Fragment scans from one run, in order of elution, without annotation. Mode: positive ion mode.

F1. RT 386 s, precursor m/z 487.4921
#MZ, Abundance
103.056, 10
119.048, 9
133.087, 16
133.109, 9
144.081, 9
166.087, 11
177.116, 12
188.104, 20
253.047, 9
254.133, 11
257.200, 9
291.233, 9
303.145, 12
341.224, 10
414.269, 10
439.258, 13
453.290, 23
453.800, 9
461.283, 9
467.401, 10
485.345, 100
485.445, 10

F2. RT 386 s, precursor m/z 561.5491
#MZ, Abundance
167.071, 63
288.922, 81
288.959, 67
290.249, 90
301.222, 70
304.105, 84
319.180, 80
325.086, 70
351.936, 66
377.838, 70
400.233, 66
419.176, 61
419.245, 79
447.936, 59
463.220, 60
492.886, 83
505.297, 74
544.809, 67
550.220, 100
559.272, 63
559.404, 64
561.557, 69

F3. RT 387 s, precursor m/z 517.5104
#MZ, Abundance
101.002, 70
227.017, 57
232.118, 71
256.117, 76
296.146, 60
315.918, 65
341.202, 70
341.982, 68
356.197, 79
373.219, 57
375.216, 84
387.248, 78
395.217, 65
409.762, 75
417.741, 100
459.288, 67
459.374, 65
462.274, 71
463.255, 62
501.404, 60
503.357, 59
513.420, 59

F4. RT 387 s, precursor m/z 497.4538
#MZ, Abundance
133.083, 66
166.090, 52
210.123, 51
226.951, 66
232.125, 33
296.129, 35
333.187, 33
380.247, 36
395.227, 100
396.224, 37
410.270, 36
431.284, 61
432.280, 40
459.336, 34
461.253, 38
461.381, 33
473.274, 33
486.327, 62
494.305, 60
494.569, 49
494.832, 50
495.389, 48

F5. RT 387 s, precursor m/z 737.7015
#MZ, Abundance
107.967, 84
115.083, 100
179.172, 74
226.957, 84
240.113, 82
253.107, 86
273.166, 89
275.169, 91
320.891, 86
358.265, 79
373.914, 75
399.202, 79
428.218, 86
511.982, 84
612.751, 79
645.153, 75
647.469, 75
663.434, 75
665.188, 79
707.478, 84
733.547, 88
734.415, 75

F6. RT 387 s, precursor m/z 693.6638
#MZ, Abundance
128.882, 65
140.082, 75
161.117, 81
165.165, 78
216.924, 65
220.934, 84
268.131, 72
288.920, 66
313.915, 65
409.202, 66
417.255, 69
425.912, 69
465.316, 65
486.857, 65
518.771, 71
521.971, 71
527.285, 65
576.263, 78
607.350, 66
670.097, 71
690.539, 100
691.447, 69

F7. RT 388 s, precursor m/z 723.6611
#MZ, Abundance
133.087, 49
183.081, 58
191.899, 54
219.124, 46
221.122, 43
233.086, 43
265.077, 47
273.225, 51
301.208, 50
309.201, 59
315.290, 47
362.734, 53
459.284, 51
487.186, 53
535.417, 45
549.971, 45
635.401, 72
641.485, 64
676.251, 61
679.428, 100
705.485, 47
721.452, 75

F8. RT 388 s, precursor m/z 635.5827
#MZ, Abundance
107.967, 39
177.116, 40
191.145, 40
233.074, 36
247.206, 45
265.142, 49
267.900, 38
290.913, 43
294.935, 38
318.206, 43
329.076, 47
336.324, 36
393.214, 36
441.909, 37
450.196, 38
511.213, 38
547.393, 45
591.392, 71
611.181, 37
613.327, 37
618.416, 59
633.408, 100

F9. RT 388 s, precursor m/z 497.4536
#MZ, Abundance
133.083, 56
144.076, 39
145.016, 38
189.041, 35
189.128, 36
206.963, 36
210.112, 39
293.311, 36
294.976, 37
298.675, 39
327.220, 59
362.931, 53
373.209, 100
395.228, 67
396.242, 46
429.310, 41
435.168, 42
473.256, 64
486.330, 82
494.564, 48
494.847, 44
495.561, 63

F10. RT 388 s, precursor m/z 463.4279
#MZ, Abundance
111.048, 16
129.989, 17
133.086, 100
144.074, 23
155.065, 17
166.089, 42
177.116, 34
188.102, 53
189.048, 27
221.135, 28
267.161, 17
279.206, 24
337.157, 21
371.744, 17
375.197, 36
431.282, 89
431.779, 35
432.280, 20
436.688, 17
439.261, 25
441.311, 19
460.795, 19

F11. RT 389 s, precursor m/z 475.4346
#MZ, Abundance
155.094, 23
166.092, 19
177.132, 19
188.102, 26
210.113, 36
254.146, 29
323.232, 19
323.724, 19
351.197, 42
373.213, 100
373.716, 29
409.263, 34
419.185, 26
435.163, 19
441.762, 20
464.313, 48
464.817, 48
465.822, 25
472.290, 21
472.823, 70
473.343, 90
473.819, 30

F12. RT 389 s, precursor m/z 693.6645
#MZ, Abundance
198.067, 63
217.076, 67
234.156, 69
265.178, 68
308.863, 67
318.824, 67
398.903, 79
406.269, 75
406.810, 68
438.107, 58
457.529, 56
464.153, 65
475.335, 68
545.277, 72
558.834, 57
602.407, 64
622.774, 79
624.961, 57
628.737, 72
654.688, 60
690.512, 100
690.889, 65

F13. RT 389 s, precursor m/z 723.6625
#MZ, Abundance
122.999, 30
133.083, 61
177.124, 33
183.073, 35
199.127, 32
238.933, 31
247.200, 31
303.116, 30
315.290, 100
333.305, 41
406.261, 32
450.791, 53
488.799, 32
526.302, 33
539.272, 32
545.235, 37
621.722, 32
634.342, 31
679.428, 91
680.430, 51
720.463, 33
721.463, 79

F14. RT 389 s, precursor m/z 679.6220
#MZ, Abundance
133.086, 37
146.992, 40
177.112, 72
194.943, 35
217.085, 38
247.203, 36
260.950, 33
280.921, 38
282.906, 40
340.221, 35
384.745, 42
407.144, 33
407.987, 44
411.229, 33
517.394, 50
591.367, 55
595.818, 40
635.402, 42
662.024, 38
676.474, 38
677.209, 39
677.447, 100

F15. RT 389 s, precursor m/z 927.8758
#MZ, Abundance
133.087, 69
143.001, 77
257.069, 72
278.220, 66
339.036, 66
369.139, 66
597.786, 73
656.053, 73
661.277, 80
663.476, 66
684.351, 77
702.073, 72
758.822, 64
778.532, 72
796.547, 75
824.767, 70
844.396, 100
866.322, 91
881.501, 69
884.454, 100
924.008, 89
924.657, 89

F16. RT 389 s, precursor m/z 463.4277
#MZ, Abundance
127.151, 24
133.085, 78
144.074, 41
156.075, 27
177.110, 63
195.060, 27
199.104, 24
210.113, 51
221.140, 41
233.067, 50
315.289, 30
331.169, 24
333.192, 37
337.156, 23
373.215, 31
419.178, 26
419.222, 24
431.280, 100
432.285, 34
439.260, 60
439.768, 28
461.280, 24

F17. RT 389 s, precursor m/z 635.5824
#MZ, Abundance
133.083, 50
198.098, 35
239.130, 31
239.151, 34
277.096, 31
311.206, 30
318.191, 36
340.716, 31
362.234, 32
437.907, 30
538.168, 31
554.452, 57
560.180, 32
578.270, 32
591.375, 87
592.376, 35
599.407, 35
617.411, 41
619.457, 37
632.469, 30
632.604, 35
633.420, 100

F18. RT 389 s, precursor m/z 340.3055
#MZ, Abundance
102.066, 46
133.084, 100
139.059, 49
177.116, 55
183.078, 68
189.039, 53
205.098, 48
207.043, 56
247.162, 60
249.120, 79
251.077, 85
263.964, 46
277.097, 66
296.191, 56
296.697, 48
318.211, 72
320.090, 54
320.218, 46
321.114, 48
325.200, 48
334.221, 65
338.260, 47

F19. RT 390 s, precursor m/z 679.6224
#MZ, Abundance
133.083, 22
133.099, 29
200.950, 25
219.124, 29
233.074, 25
237.211, 33
268.953, 22
281.095, 30
288.927, 28
316.292, 28
362.738, 28
384.242, 24
412.218, 27
431.031, 23
473.022, 23
548.637, 28
579.889, 26
591.450, 25
635.399, 100
661.426, 28
663.966, 25
677.431, 97

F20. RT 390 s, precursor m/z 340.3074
#MZ, Abundance
133.087, 40
139.048, 38
145.018, 54
155.098, 36
161.063, 43
163.108, 33
189.042, 91
190.859, 33
205.090, 35
206.917, 43
227.107, 48
233.069, 100
249.116, 70
249.187, 33
252.173, 40
277.089, 57
286.151, 34
296.197, 42
318.211, 77
318.710, 43
321.123, 38
322.122, 38

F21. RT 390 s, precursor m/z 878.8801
#MZ, Abundance
113.132, 50
115.072, 48
131.071, 45
142.165, 49
157.081, 50
175.099, 47
175.125, 60
177.112, 47
183.213, 100
219.122, 45
257.149, 58
467.060, 45
475.804, 62
584.791, 45
616.826, 45
650.226, 52
659.835, 48
796.553, 48
798.337, 48
806.736, 52
835.470, 76
861.624, 64

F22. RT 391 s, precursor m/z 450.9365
#MZ, Abundance
133.083, 44
144.077, 19
166.090, 21
188.103, 23
199.124, 15
210.117, 23
221.140, 14
232.131, 36
254.143, 21
296.199, 15
298.167, 27
351.202, 81
351.702, 37
352.200, 19
362.224, 19
363.219, 20
384.242, 14
439.819, 17
442.300, 100
442.799, 31
443.298, 26
445.337, 16

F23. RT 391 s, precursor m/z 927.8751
#MZ, Abundance
137.105, 66
141.158, 64
147.089, 64
158.970, 100
221.982, 61
259.096, 64
362.938, 81
374.130, 66
490.331, 63
503.843, 69
638.358, 78
656.798, 63
763.389, 67
792.793, 80
813.549, 63
827.466, 66
836.091, 78
854.818, 61
896.388, 80
923.013, 72
923.660, 83
925.204, 61

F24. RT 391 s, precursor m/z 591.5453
#MZ, Abundance
111.113, 26
133.083, 22
177.116, 24
199.095, 29
247.225, 22
251.072, 22
296.180, 25
340.206, 25
347.256, 26
375.247, 22
407.214, 36
453.181, 32
453.800, 24
537.845, 23
539.817, 24
547.346, 32
556.245, 28
574.395, 22
574.425, 40
587.711, 29
589.388, 100
589.468, 39

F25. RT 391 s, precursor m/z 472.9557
#MZ, Abundance
166.090, 23
175.096, 20
183.216, 20
188.109, 22
196.101, 24
210.116, 20
221.137, 29
232.122, 37
243.150, 20
254.143, 61
318.195, 22
345.748, 20
362.218, 21
373.209, 69
373.713, 45
374.216, 26
382.220, 24
438.769, 21
447.759, 20
459.275, 27
464.319, 100
464.819, 46

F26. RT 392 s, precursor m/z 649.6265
#MZ, Abundance
133.088, 72
141.071, 68
198.934, 61
200.956, 56
222.139, 62
255.156, 99
264.929, 62
312.148, 68
380.015, 69
387.212, 57
521.072, 57
553.425, 61
575.080, 57
575.609, 92
601.695, 61
603.112, 61
629.477, 68
634.509, 56
637.711, 62
646.500, 100
647.423, 85
649.619, 64

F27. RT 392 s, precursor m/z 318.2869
#MZ, Abundance
79.104, 67
133.083, 63
145.016, 80
175.057, 49
177.116, 63
183.078, 70
189.039, 100
190.052, 53
190.867, 58
195.063, 53
205.084, 64
227.098, 64
233.069, 64
243.057, 58
277.097, 75
277.213, 57
286.108, 53
287.240, 49
294.963, 54
296.187, 55
296.687, 58
307.086, 58

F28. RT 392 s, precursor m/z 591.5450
#MZ, Abundance
117.094, 69
129.068, 45
145.018, 55
148.933, 45
173.785, 46
215.140, 53
233.065, 45
291.236, 55
315.281, 46
318.206, 62
318.870, 49
327.188, 52
340.725, 100
376.354, 49
389.903, 51
407.189, 46
428.865, 49
431.155, 68
469.765, 45
502.277, 46
509.399, 45
589.389, 88

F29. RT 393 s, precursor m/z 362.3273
#MZ, Abundance
113.134, 53
133.086, 93
161.059, 48
163.108, 50
177.110, 70
179.998, 45
183.073, 49
193.048, 48
204.085, 55
250.112, 51
259.083, 64
271.127, 50
274.170, 50
277.103, 100
303.904, 53
321.124, 67
322.909, 60
323.696, 47
328.204, 51
340.219, 48
344.928, 51
356.343, 55

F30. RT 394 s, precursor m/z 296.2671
#MZ, Abundance
63.990, 52
129.086, 44
150.026, 55
158.959, 56
163.027, 45
183.076, 63
189.043, 69
190.052, 44
199.001, 46
205.091, 100
233.067, 71
235.065, 64
239.238, 60
251.080, 59
259.088, 43
268.221, 48
277.097, 48
278.101, 56
279.237, 46
294.197, 56
294.240, 44
294.318, 55

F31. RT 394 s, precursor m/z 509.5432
#MZ, Abundance
127.147, 9
131.069, 9
133.085, 56
134.089, 16
177.111, 64
195.119, 11
221.138, 30
222.143, 9
239.153, 8
271.272, 10
272.264, 8
283.172, 17
309.189, 16
315.284, 28
316.291, 14
327.201, 100
328.209, 18
421.358, 10
465.376, 12
475.302, 14
507.328, 34
507.391, 9

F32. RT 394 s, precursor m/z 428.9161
#MZ, Abundance
133.085, 26
177.112, 53
188.103, 22
210.115, 18
221.140, 32
232.127, 18
233.078, 14
249.118, 11
254.138, 9
261.140, 9
307.177, 11
318.194, 13
323.238, 9
329.186, 100
329.689, 43
330.191, 20
340.214, 14
340.708, 11
406.257, 10
420.286, 57
420.788, 37
427.217, 9

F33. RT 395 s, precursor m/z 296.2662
#MZ, Abundance
90.978, 31
152.062, 38
161.064, 38
161.092, 33
174.179, 36
183.138, 36
189.044, 34
201.044, 36
204.102, 40
206.148, 46
207.056, 38
208.133, 37
210.906, 32
219.101, 43
226.947, 49
233.070, 100
238.116, 38
254.130, 33
277.093, 52
277.252, 39
278.104, 33
294.320, 32

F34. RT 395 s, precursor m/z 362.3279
#MZ, Abundance
124.085, 54
133.086, 59
142.098, 41
144.083, 39
145.014, 54
160.996, 39
174.066, 38
177.112, 52
189.038, 61
221.136, 53
233.069, 69
271.132, 44
274.189, 53
277.095, 61
278.096, 81
304.119, 38
309.213, 38
318.203, 39
321.118, 53
322.233, 37
340.216, 100
347.136, 38

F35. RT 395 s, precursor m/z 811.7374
#MZ, Abundance
131.087, 43
177.116, 49
221.135, 45
265.178, 64
271.262, 44
283.127, 43
283.167, 50
307.997, 53
315.283, 47
353.223, 100
371.230, 61
423.259, 44
540.887, 42
593.722, 49
635.377, 61
665.763, 49
699.667, 51
729.762, 44
751.516, 85
767.476, 49
809.547, 47
810.171, 48

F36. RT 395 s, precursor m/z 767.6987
#MZ, Abundance
133.082, 77
140.872, 43
221.137, 48
227.122, 53
245.133, 50
265.163, 100
271.272, 43
288.911, 45
309.195, 84
353.248, 42
399.254, 58
406.759, 47
428.775, 55
441.287, 45
503.362, 47
610.699, 44
635.386, 45
663.463, 60
685.514, 62
687.782, 43
723.449, 48
765.511, 57

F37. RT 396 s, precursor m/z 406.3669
#MZ, Abundance
133.084, 100
144.074, 23
155.100, 19
163.027, 19
166.087, 22
177.112, 69
183.217, 32
188.099, 19
199.125, 25
210.118, 22
221.139, 48
227.107, 46
232.126, 42
243.122, 20
254.140, 21
277.094, 37
296.177, 24
307.174, 63
307.675, 28
353.211, 20
398.275, 36
399.280, 29

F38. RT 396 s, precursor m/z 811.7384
#MZ, Abundance
131.067, 42
133.085, 38
177.108, 32
223.149, 32
235.150, 33
271.256, 33
309.192, 37
315.288, 34
371.875, 35
397.241, 35
406.760, 35
513.154, 38
550.289, 36
553.318, 33
635.217, 34
635.384, 39
674.959, 34
756.628, 34
767.479, 73
783.394, 39
808.542, 38
809.548, 100

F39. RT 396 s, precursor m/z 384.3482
#MZ, Abundance
133.085, 100
155.098, 19
161.071, 19
177.112, 68
199.127, 38
202.893, 17
221.134, 25
227.102, 19
233.072, 22
240.110, 19
243.146, 31
268.719, 19
277.098, 28
280.129, 20
285.162, 34
296.178, 67
309.187, 25
321.124, 30
340.215, 18
360.261, 17
362.750, 57
371.225, 26

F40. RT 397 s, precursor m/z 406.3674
#MZ, Abundance
102.071, 36
133.085, 70
146.092, 36
163.035, 34
177.111, 79
183.079, 37
183.207, 42
199.124, 54
227.239, 30
233.066, 42
240.116, 30
254.143, 32
277.093, 33
278.108, 31
300.087, 30
307.174, 100
307.666, 38
318.196, 89
334.095, 30
343.267, 32
384.247, 34
398.274, 82

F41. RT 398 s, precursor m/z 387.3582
#MZ, Abundance
133.085, 70
146.089, 12
155.100, 40
175.096, 21
177.112, 100
183.208, 15
189.044, 15
190.117, 14
199.124, 33
221.138, 40
243.148, 14
259.086, 14
265.162, 17
285.158, 24
296.184, 47
296.681, 13
309.193, 16
371.232, 23
384.247, 38
384.748, 90
385.247, 53
385.745, 24

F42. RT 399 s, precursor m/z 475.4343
#MZ, Abundance
145.016, 39
166.085, 39
177.110, 76
196.129, 33
199.117, 41
200.125, 33
221.132, 45
235.184, 39
263.160, 33
276.160, 50
373.210, 93
373.719, 100
374.208, 41
384.225, 37
405.315, 36
407.212, 34
409.267, 39
441.650, 41
464.327, 44
473.282, 34
473.334, 60
473.741, 42

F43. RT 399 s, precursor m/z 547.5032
#MZ, Abundance
105.065, 52
141.047, 50
147.014, 51
220.934, 49
222.101, 48
242.970, 49
266.008, 60
283.184, 56
296.194, 94
296.696, 73
297.202, 70
299.095, 51
321.127, 55
355.277, 55
413.294, 51
433.799, 52
477.272, 59
481.149, 54
522.216, 50
522.276, 67
532.245, 49
545.377, 100

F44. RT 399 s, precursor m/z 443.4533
#MZ, Abundance
133.087, 34
144.078, 50
162.124, 24
166.087, 55
177.132, 25
188.103, 53
232.127, 50
312.222, 27
333.190, 46
340.199, 30
341.217, 27
351.201, 35
358.080, 28
373.734, 29
389.730, 30
409.268, 64
409.769, 100
410.282, 25
417.238, 25
417.747, 46
420.199, 31
441.313, 43

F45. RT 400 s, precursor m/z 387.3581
#MZ, Abundance
115.914, 13
133.085, 88
134.090, 31
144.071, 13
155.097, 42
175.099, 17
177.110, 66
190.126, 22
199.124, 43
221.138, 37
285.157, 17
286.168, 18
296.180, 25
328.214, 13
353.217, 14
362.741, 18
371.229, 24
384.246, 58
384.745, 100
385.246, 84
385.750, 31
387.361, 14

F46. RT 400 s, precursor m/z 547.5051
#MZ, Abundance
221.188, 60
270.983, 61
288.921, 56
296.187, 100
326.188, 51
343.196, 63
353.209, 51
371.230, 54
371.298, 65
387.247, 71
400.128, 63
434.694, 49
458.917, 57
475.270, 75
494.220, 57
503.307, 57
507.220, 51
507.494, 49
526.252, 49
541.756, 61
545.358, 89
545.404, 96

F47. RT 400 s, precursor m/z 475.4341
#MZ, Abundance
155.100, 42
183.212, 43
221.132, 32
226.954, 31
227.242, 34
243.152, 36
265.165, 33
296.180, 36
351.204, 46
373.212, 100
373.706, 35
374.210, 49
409.260, 34
410.269, 37
415.172, 32
419.212, 37
460.214, 34
464.235, 33
465.317, 40
472.831, 82
473.347, 83
473.809, 32

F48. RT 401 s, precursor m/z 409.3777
#MZ, Abundance
95.969, 18
102.071, 28
124.080, 21
129.054, 21
133.085, 100
151.102, 22
155.098, 65
177.113, 19
177.147, 22
199.127, 53
210.112, 19
221.137, 27
233.071, 18
239.160, 18
243.151, 19
274.166, 19
279.199, 21
286.178, 21
318.193, 61
406.261, 51
406.759, 27
407.263, 41

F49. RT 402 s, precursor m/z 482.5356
#MZ, Abundance
133.086, 8
144.075, 8
177.112, 16
226.088, 8
232.123, 8
271.263, 9
283.175, 17
284.176, 18
315.285, 13
318.710, 8
334.243, 8
359.323, 12
362.222, 8
364.197, 8
381.232, 8
403.182, 8
425.233, 8
461.783, 9
462.286, 9
465.377, 100
466.384, 51
467.388, 13

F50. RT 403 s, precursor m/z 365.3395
#MZ, Abundance
133.086, 22
145.016, 10
146.091, 9
155.098, 20
168.106, 10
177.110, 33
183.213, 9
198.095, 9
218.100, 10
221.142, 27
228.097, 10
274.164, 16
283.187, 9
324.684, 9
327.223, 10
340.718, 10
346.236, 10
362.232, 25
362.684, 9
362.733, 100
363.232, 42
363.737, 11

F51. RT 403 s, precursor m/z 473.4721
#MZ, Abundance
133.980, 21
135.088, 20
166.090, 22
183.209, 21
188.100, 43
193.070, 23
203.083, 22
221.143, 20
231.058, 24
232.955, 21
243.149, 22
286.309, 23
315.288, 20
362.226, 25
373.211, 100
373.716, 54
373.764, 25
374.214, 27
375.219, 25
409.258, 27
451.281, 24
465.277, 23

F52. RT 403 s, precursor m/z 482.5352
#MZ, Abundance
103.052, 14
166.084, 13
174.036, 11
177.113, 33
195.121, 14
221.145, 13
227.239, 12
240.155, 12
252.929, 19
259.099, 12
265.164, 13
271.262, 21
283.174, 43
315.289, 19
318.202, 13
359.176, 12
359.316, 12
426.240, 13
462.277, 14
465.380, 100
466.382, 63
467.376, 19

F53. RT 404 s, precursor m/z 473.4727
#MZ, Abundance
99.117, 39
130.066, 44
145.018, 46
183.206, 75
185.900, 39
189.000, 42
210.118, 69
258.273, 47
259.951, 40
265.327, 44
271.143, 40
271.261, 46
362.222, 50
373.208, 66
373.718, 46
384.780, 41
411.741, 40
417.242, 49
430.205, 43
431.159, 45
465.312, 100
467.219, 44

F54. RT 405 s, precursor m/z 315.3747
#MZ, Abundance
100.992, 35
128.153, 37
145.017, 73
158.922, 38
161.066, 52
174.073, 37
183.074, 50
187.024, 30
203.142, 32
207.055, 30
208.052, 28
231.061, 41
233.072, 100
235.070, 45
239.173, 35
251.090, 55
272.952, 41
275.089, 35
277.095, 46
291.901, 30
301.207, 31
313.143, 42

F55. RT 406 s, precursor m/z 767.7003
#MZ, Abundance
117.093, 8
122.058, 9
128.954, 11
177.112, 9
270.191, 8
278.250, 9
288.916, 13
309.188, 10
358.125, 8
406.261, 9
424.902, 10
430.915, 8
504.325, 11
510.987, 8
544.998, 8
591.363, 22
663.471, 9
687.493, 8
723.451, 20
724.453, 15
765.430, 9
765.528, 100

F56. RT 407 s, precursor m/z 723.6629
#MZ, Abundance
104.058, 9
117.087, 7
175.098, 9
183.215, 8
221.155, 7
303.109, 13
341.212, 7
403.690, 7
428.276, 8
429.767, 7
471.218, 7
478.319, 8
499.186, 9
547.330, 11
635.402, 12
641.473, 8
649.216, 7
679.427, 30
679.586, 7
680.422, 20
681.449, 11
721.508, 100

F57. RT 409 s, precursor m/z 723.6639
#MZ, Abundance
221.133, 8
233.074, 6
252.075, 6
271.264, 12
287.148, 7
299.187, 7
318.202, 7
353.224, 6
393.197, 6
419.174, 6
438.152, 7
465.379, 6
473.164, 7
542.858, 6
547.336, 7
608.869, 6
619.463, 7
625.338, 6
679.427, 14
680.443, 7
684.407, 6
721.505, 100

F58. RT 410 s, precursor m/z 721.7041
#MZ, Abundance
134.088, 55
189.040, 47
251.078, 55
303.119, 63
410.103, 50
413.284, 46
428.267, 59
521.933, 52
527.274, 57
552.384, 49
598.479, 50
632.068, 48
641.486, 47
647.767, 48
655.298, 48
664.242, 48
664.470, 57
679.434, 100
679.917, 58
686.064, 49
700.992, 55
719.496, 55

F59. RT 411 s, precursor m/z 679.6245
#MZ, Abundance
145.013, 6
206.094, 5
228.232, 4
278.090, 5
362.222, 4
384.243, 11
384.740, 5
386.249, 5
406.259, 8
407.260, 4
415.269, 5
416.274, 5
503.311, 11
534.242, 5
545.235, 5
575.422, 4
591.381, 7
598.456, 5
617.432, 5
635.400, 18
636.411, 8
677.479, 100

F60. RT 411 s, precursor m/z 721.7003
#MZ, Abundance
175.098, 55
226.951, 45
277.102, 67
304.125, 41
384.241, 100
419.207, 40
499.102, 41
518.286, 43
537.314, 53
541.260, 55
601.435, 47
619.417, 43
637.262, 53
642.279, 46
648.664, 40
654.820, 47
659.395, 43
661.446, 44
664.761, 61
679.433, 65
680.074, 51
684.419, 45

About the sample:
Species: Cyanobacteria
Acquired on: maXis
Preparation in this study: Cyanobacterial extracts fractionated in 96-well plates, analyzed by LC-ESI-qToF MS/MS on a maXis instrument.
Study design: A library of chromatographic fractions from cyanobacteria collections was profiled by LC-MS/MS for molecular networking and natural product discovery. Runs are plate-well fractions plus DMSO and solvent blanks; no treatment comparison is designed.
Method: LC-ESI-qToF MS/MS, maXis
Title: Cyanobacteria
